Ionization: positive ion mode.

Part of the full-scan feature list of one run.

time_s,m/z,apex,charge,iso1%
990,470.458,6.4e1,-,-
990,439.378,6.4e1,-,-
990,688.638,6.3e1,-,-
990,422.353,5.4e1,-,-
990,759.584,4.6e1,-,-
990,322.291,4.4e1,-,-
990,549.481,1.2e2,-,-
990,542.424,1.2e2,-,-
990,634.596,1.2e2,-,-
990,584.477,1.1e2,-,-
990,527.423,1.1e2,-,-
990,455.383,9.5e1,-,-
990,750.533,8.6e1,-,-
990,273.163,8.5e1,-,-
990,544.462,7.4e1,-,-
990,721.472,7.2e1,-,-
990,682.599,5.7e1,-,-
990,471.345,4.7e1,-,-
990,664.455,4.0e1,-,-
991,628.526,1.3e2,-,-
991,571.459,1.2e2,-,-
991,335.273,1.2e2,-,-
991,630.574,1.1e2,-,-
991,473.361,9.0e1,-,-
991,558.486,8.5e1,-,-
991,479.414,7.6e1,-,-
991,393.310,6.7e1,-,-
991,687.576,6.7e1,-,-
991,554.448,5.3e1,-,-
991,555.552,5.1e1,-,-
991,368.294,4.2e1,-,-
991,182.190,3.6e1,-,-
991,438.374,1.3e2,-,-
991,563.493,1.2e2,-,-
991,662.615,1.1e2,-,-
991,437.372,8.6e1,-,-
991,478.419,7.1e1,-,-
991,595.579,6.9e1,-,-
991,660.470,5.6e1,-,-
991,766.477,3.2e1,-,-
992,670.549,1.3e2,-,-
992,631.533,1.1e2,-,-
992,506.444,9.2e1,-,-
992,553.526,8.3e1,-,-
992,492.427,8.1e1,-,-
992,726.593,7.6e1,-,-
992,439.384,6.4e1,-,-
992,932.624,3.7e1,-,-
992,324.318,3.5e1,-,-
992,716.676,3.5e1,-,-
992,661.482,1.1e2,1,44
992,607.570,1.0e2,-,-
992,635.596,7.7e1,-,-
992,533.470,7.2e1,-,-
992,595.475,6.7e1,-,-
992,394.334,6.3e1,-,-
992,217.107,6.1e1,-,-
992,751.505,5.9e1,-,-
992,673.620,4.2e1,-,-
992,142.099,3.8e1,-,-
993,626.522,1.2e2,-,-
993,735.432,1.0e2,-,-
993,491.417,8.7e1,-,-
993,451.380,8.5e1,-,-
993,449.366,7.8e1,-,-
993,676.639,7.6e1,-,-
993,429.308,6.4e1,-,-
993,644.473,6.3e1,-,-
993,336.293,5.1e1,-,-
993,924.253,5.0e1,-,-
993,389.271,3.9e1,-,-
993,410.345,1.2e2,-,-
993,642.540,1.1e2,-,-
993,540.421,7.6e1,-,-
993,437.360,7.4e1,-,-
993,461.373,7.2e1,-,-
993,663.628,5.3e1,-,-
993,926.235,5.0e1,-,-
993,336.284,5.0e1,-,-
993,577.370,4.9e1,-,-
993,611.622,3.4e1,-,-
994,661.472,1.2e2,1,43
994,636.615,1.1e2,-,-
994,621.581,8.5e1,-,-
994,671.541,8.2e1,-,-
994,513.409,8.2e1,-,-
994,504.431,8.1e1,-,-
994,664.643,7.4e1,-,-
994,672.612,7.0e1,-,-
994,367.301,6.7e1,-,-
994,502.401,6.5e1,-,-
994,790.574,6.4e1,-,-
994,678.653,6.4e1,-,-
994,652.642,6.3e1,1,58
994,453.323,6.1e1,-,-
994,596.489,5.8e1,-,-
994,381.318,5.7e1,-,-
994,488.394,5.5e1,-,-
994,626.508,1.1e2,-,-
994,527.427,9.7e1,-,-
994,667.531,5.6e1,-,-
994,924.239,5.6e1,-,-
994,703.660,3.4e1,-,-
995,523.479,1.0e2,-,-
995,415.297,7.9e1,-,-
995,640.541,7.1e1,-,-
995,651.630,5.7e1,-,-
995,674.615,8.0e1,-,-
995,516.424,6.8e1,-,-
995,700.172,6.8e1,-,-
995,696.600,6.3e1,-,-
995,672.503,6.2e1,-,-
995,655.525,5.9e1,-,-
995,663.459,5.1e1,-,-
995,349.282,4.8e1,-,-
995,654.183,4.6e1,-,-
995,442.342,4.1e1,-,-
995,345.240,4.0e1,-,-
996,579.528,1.2e2,-,-
996,535.468,1.1e2,-,-
996,523.471,1.1e2,-,-
996,473.354,8.3e1,-,-
996,583.474,7.9e1,-,-
996,490.422,5.9e1,-,-
996,661.618,5.4e1,-,-
996,627.188,4.6e1,-,-
996,628.188,4.3e1,-,-
996,582.476,1.0e2,-,-
996,455.376,8.7e1,-,-
996,747.553,6.5e1,-,-
996,702.662,4.5e1,-,-
997,556.434,1.3e2,-,-
997,492.436,9.6e1,-,-
997,479.405,9.4e1,-,-
997,466.406,9.4e1,-,-
997,450.395,8.7e1,-,-
997,533.468,8.3e1,-,-
997,501.387,8.2e1,-,-
997,555.438,8.0e1,-,-
997,541.431,7.9e1,-,-
997,502.410,7.4e1,-,-
997,381.311,5.2e1,-,-
997,434.360,3.4e1,-,-
997,646.594,1.1e2,-,-
997,561.473,9.5e1,-,-
997,513.401,9.1e1,-,-
997,537.504,8.5e1,-,-
997,488.387,6.4e1,-,-
997,793.550,5.6e1,-,-
997,716.662,5.2e1,-,-
997,787.258,5.2e1,-,-
997,470.438,4.9e1,-,-
997,500.384,4.9e1,-,-
997,369.308,4.5e1,-,-
998,648.611,1.1e2,-,-
998,459.337,8.8e1,-,-
998,439.383,8.6e1,-,-
998,464.403,7.4e1,-,-
998,453.397,6.6e1,-,-
998,399.294,6.5e1,-,-
998,554.436,5.8e1,-,-
998,403.293,4.9e1,-,-
998,363.289,4.2e1,-,-
998,596.590,1.1e2,-,-
998,557.441,1.0e2,-,-
998,436.378,9.6e1,-,-
998,451.385,8.6e1,-,-
998,397.327,8.0e1,-,-
998,474.379,4.5e1,-,-
999,530.423,1.0e2,-,-
999,648.620,1.0e2,-,-
999,486.375,8.3e1,-,-
999,516.433,5.1e1,-,-
999,645.596,4.4e1,-,-
999,541.540,3.7e1,-,-
999,195.122,3.2e1,-,-
1000,487.363,1.0e2,-,-
1000,495.444,9.8e1,-,-
1000,532.454,9.5e1,-,-
1000,415.285,8.9e1,-,-
1000,676.637,8.9e1,-,-
1000,507.447,8.4e1,-,-
1000,688.641,7.2e1,-,-
1000,381.318,5.8e1,-,-
1000,457.333,5.5e1,-,-
1000,448.367,5.5e1,-,-
1000,630.454,4.7e1,-,-
1000,182.190,3.3e1,-,-
1000,261.145,1.1e2,-,-
1000,429.238,1.0e2,-,-
1000,437.368,1.0e2,-,-
1000,496.468,1.0e2,-,-
1000,423.343,9.4e1,-,-
1000,491.408,9.2e1,-,-
1000,102.085,7.6e1,-,-
1000,489.330,7.3e1,-,-
1000,619.420,6.5e1,-,-
1000,635.614,6.1e1,-,-
1000,488.381,5.9e1,-,-
1000,280.163,5.7e1,-,-
1000,677.628,5.2e1,-,-
1000,669.567,5.1e1,-,-
1000,527.522,3.4e1,-,-
1000,353.292,3.3e1,-,-
1000,542.539,3.1e1,-,-
1001,587.477,1.0e2,-,-
1001,610.608,7.8e1,-,-
1001,368.304,4.2e1,-,-
1001,405.313,4.1e1,-,-
1001,468.389,1.3e2,-,-
1001,642.538,9.8e1,-,-
1001,549.496,9.1e1,-,-
1001,783.552,7.9e1,-,-
1001,450.389,7.3e1,-,-
1001,616.445,7.3e1,-,-
1001,569.573,4.4e1,-,-
1002,634.603,1.3e2,-,-
1002,463.387,9.2e1,-,-
1002,544.457,8.0e1,-,-
1002,685.547,6.9e1,-,-
1002,655.541,6.7e1,-,-
1002,704.516,3.7e1,-,-
1002,584.591,3.3e1,-,-
1002,761.557,3.3e1,-,-
1002,379.300,1.2e2,-,-
1002,657.528,1.1e2,-,-
1002,394.310,9.1e1,-,-
1002,489.399,8.3e1,-,-
1002,477.396,8.2e1,-,-
1002,660.620,7.4e1,-,-
1002,704.675,6.3e1,-,-
1002,407.329,4.4e1,-,-
1003,613.506,1.1e2,-,-
1003,593.557,9.8e1,-,-
1003,559.461,9.3e1,-,-
1003,533.360,7.9e1,-,-
1003,490.412,7.6e1,-,-
1003,425.358,6.6e1,-,-
1003,567.460,5.3e1,-,-
1003,513.511,5.3e1,-,-
1003,349.287,4.3e1,-,-
1003,420.346,3.7e1,-,-
1003,352.298,3.5e1,-,-
1003,556.438,1.3e2,-,-
1003,582.580,1.1e2,-,-
1003,650.627,1.0e2,-,-
1003,461.365,7.8e1,-,-
1003,473.351,7.3e1,-,-
1003,497.458,6.5e1,-,-
1003,471.354,4.5e1,-,-
1003,427.380,3.9e1,-,-
1004,438.372,1.1e2,-,-
1004,455.381,1.1e2,-,-
1004,424.360,1.0e2,-,-
1004,563.508,9.6e1,-,-
1004,507.440,9.0e1,-,-
1004,504.429,8.1e1,-,-
1004,597.484,6.8e1,-,-
1004,457.342,5.9e1,-,-
1004,355.285,4.6e1,-,-
1004,500.395,4.6e1,-,-
1004,523.486,9.7e1,-,-
1004,273.166,9.2e1,-,-
1004,461.373,8.7e1,-,-
1004,453.391,7.7e1,-,-
1004,517.427,7.6e1,-,-
1004,611.501,6.7e1,-,-
1004,751.500,6.6e1,-,-
1005,615.492,1.3e2,-,-
1005,605.556,1.1e2,-,-
1005,579.545,1.1e2,-,-
1005,664.639,9.6e1,-,-
1005,595.574,8.9e1,-,-
1005,477.402,8.6e1,-,-
1005,425.367,6.5e1,-,-
1005,688.653,5.7e1,-,-
1005,377.300,5.4e1,-,-
1005,745.562,5.4e1,-,-
1005,707.473,4.9e1,-,-
1005,793.545,4.7e1,-,-
1005,586.472,1.2e2,-,-
1005,644.596,7.5e1,-,-
1005,511.486,6.2e1,-,-
1005,772.587,5.0e1,-,-
1005,720.706,4.8e1,-,-
1005,630.454,4.5e1,-,-
1006,495.444,8.5e1,-,-
1006,545.456,8.1e1,-,-
1006,481.435,7.7e1,-,-
1006,439.376,7.6e1,-,-
1006,403.290,6.1e1,-,-
1006,369.313,5.0e1,-,-
1006,433.341,4.5e1,-,-
1006,383.322,3.1e1,-,-
1006,646.604,1.2e2,-,-
1006,616.561,1.1e2,-,-
1006,599.501,1.0e2,-,-
1006,641.539,8.9e1,-,-
1006,411.352,7.9e1,-,-
1006,475.378,7.9e1,-,-
1006,102.091,5.1e1,-,-
1006,402.288,5.0e1,-,-
1006,760.554,4.6e1,-,-
1006,674.486,4.3e1,-,-
1006,472.364,3.2e1,-,-
1007,393.308,1.3e2,-,-
1007,650.621,1.1e2,-,-
1007,587.473,1.1e2,-,-
1007,537.498,1.1e2,-,-
1007,613.500,1.1e2,-,-
1007,493.430,9.5e1,-,-
1007,451.378,8.8e1,-,-
1007,685.556,8.4e1,-,-
1007,533.351,7.4e1,-,-
1007,663.622,6.6e1,-,-
1007,652.655,6.2e1,-,-
1007,749.519,5.1e1,-,-
1007,768.643,4.6e1,-,-
1007,554.536,1.1e2,-,-
1007,441.349,1.1e2,-,-
1007,526.515,9.2e1,-,-
1007,463.385,9.0e1,-,-
1007,705.531,7.8e1,-,-
1007,575.515,7.2e1,-,-
1007,490.415,6.6e1,-,-
1007,686.526,6.3e1,-,-
1007,422.357,5.8e1,-,-
1007,583.575,5.6e1,-,-
1008,496.457,1.2e2,-,-
1008,593.559,1.1e2,-,-
1008,642.541,1.0e2,-,-
1008,660.608,1.0e2,-,-
1008,505.430,9.8e1,-,-
1008,492.428,9.5e1,-,-
1008,561.501,7.1e1,-,-
1008,411.360,7.0e1,-,-
1008,486.379,5.8e1,-,-
1008,704.665,5.5e1,-,-
1008,405.317,4.9e1,-,-
1008,555.561,4.6e1,-,-
1008,570.576,4.4e1,-,-
1008,591.526,1.2e2,-,-
1008,646.592,1.1e2,-,-
1008,438.379,1.1e2,-,-
1008,521.463,1.1e2,-,-
1008,627.520,8.9e1,-,-
1008,558.465,8.5e1,-,-
1008,464.405,7.4e1,-,-
1008,596.475,6.1e1,-,-
1008,625.633,4.6e1,-,-
1008,511.380,4.2e1,-,-
1008,322.291,3.4e1,-,-
1009,557.445,1.1e2,-,-
1009,662.622,1.1e2,-,-
1009,569.450,1.0e2,-,-
1009,473.361,9.8e1,-,-
1009,491.413,8.9e1,-,-
1009,439.384,8.8e1,-,-
1009,429.302,7.7e1,-,-
1009,394.331,7.2e1,-,-
1009,668.569,7.1e1,-,-
1009,788.597,6.6e1,-,-
1009,692.663,6.5e1,-,-
1009,354.283,6.1e1,-,-
1009,511.485,5.9e1,-,-
1009,626.546,1.0e2,-,-
1009,851.224,9.9e1,-,-
1009,616.449,9.9e1,-,-
1009,465.402,9.2e1,-,-
1009,567.537,8.3e1,-,-
1009,436.366,7.5e1,-,-
1009,696.604,7.1e1,-,-
1009,716.533,7.0e1,-,-
1009,666.580,6.9e1,-,-
1009,457.336,5.9e1,-,-
1009,733.539,4.7e1,-,-
1009,864.243,4.5e1,-,-
1009,767.628,3.6e1,-,-
1010,700.552,1.3e2,-,-
1010,505.421,1.0e2,-,-
1010,380.319,8.5e1,-,-
1010,852.215,7.5e1,1,61
1010,617.566,7.0e1,-,-
1010,715.592,6.5e1,-,-
1010,514.419,5.1e1,-,-
1010,607.262,4.3e1,-,-
1010,882.688,3.5e1,-,-
1010,571.455,1.2e2,-,-
1010,535.476,1.1e2,-,-
1010,850.224,1.1e2,-,-
1010,371.291,9.2e1,-,-
1010,589.519,9.2e1,-,-
1010,644.481,7.1e1,-,-
1010,217.104,7.0e1,-,-
1010,462.388,6.4e1,-,-
1010,702.665,5.7e1,-,-
1010,663.630,5.1e1,-,-
1010,691.657,4.8e1,-,-
1010,460.363,4.6e1,-,-
1010,768.664,4.2e1,-,-
